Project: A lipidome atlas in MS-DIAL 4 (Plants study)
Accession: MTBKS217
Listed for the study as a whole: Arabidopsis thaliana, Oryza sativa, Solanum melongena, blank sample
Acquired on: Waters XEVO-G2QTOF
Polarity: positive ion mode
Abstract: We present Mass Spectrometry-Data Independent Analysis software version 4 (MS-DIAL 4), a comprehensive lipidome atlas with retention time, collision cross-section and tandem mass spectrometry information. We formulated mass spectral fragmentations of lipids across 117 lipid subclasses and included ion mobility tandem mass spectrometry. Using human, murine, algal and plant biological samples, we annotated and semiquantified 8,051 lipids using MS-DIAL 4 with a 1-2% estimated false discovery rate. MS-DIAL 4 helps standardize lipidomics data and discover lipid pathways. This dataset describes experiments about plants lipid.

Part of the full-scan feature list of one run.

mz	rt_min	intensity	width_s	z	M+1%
954.612	5.62	6.9e2	11	-	-
690.506	5.62	5.6e2	14	-	-
1457.044	5.66	2.1e3	9	-	-
667.617	5.66	1.2e3	13	-	-
666.654	5.66	1.1e3	15	-	-
780.667	5.66	4.1e2	11	-	-
151.098	5.66	4.0e2	17	-	-
580.531	5.69	2.7e3	13	-	-
622.579	5.69	1.2e3	9	-	-
647.556	5.69	9.7e2	10	-	-
720.633	5.69	7.2e2	11	-	-
907.505	5.69	4.6e2	13	-	-
706.620	5.72	2.1e3	13	-	-
778.532	5.72	1.1e3	32	1	54
424.788	5.72	8.1e2	19	2	79
882.640	5.72	4.5e2	13	-	-
125.110	5.72	4.1e2	14	-	-
411.786	5.72	3.7e2	26	-	-
118.089	5.72	2.7e2	13	-	-
840.646	5.76	2.2e3	11	-	-
979.750	5.76	1.5e3	7	-	-
804.680	5.76	1.3e3	18	-	-
734.637	5.76	9.4e2	13	-	-
694.617	5.76	8.3e2	24	-	-
570.446	5.76	5.1e2	14	-	-
756.557	5.79	2.0e3	10	-	-
715.517	5.79	5.0e2	17	-	-
643.559	5.79	4.0e2	18	-	-
567.415	5.79	2.9e2	14	-	-
710.667	5.81	2.5e3	7	-	-
896.670	5.81	1.9e3	13	-	-
554.449	5.81	1.6e3	12	-	-
711.657	5.81	1.4e3	14	-	-
523.502	5.81	1.2e3	10	-	-
693.597	5.81	9.4e2	12	-	-
759.564	5.81	8.4e2	26	-	-
167.034	5.81	7.2e2	13	-	-
805.664	5.81	6.5e2	11	-	-
371.315	5.81	5.6e2	13	-	-
251.185	5.81	5.5e2	23	-	-
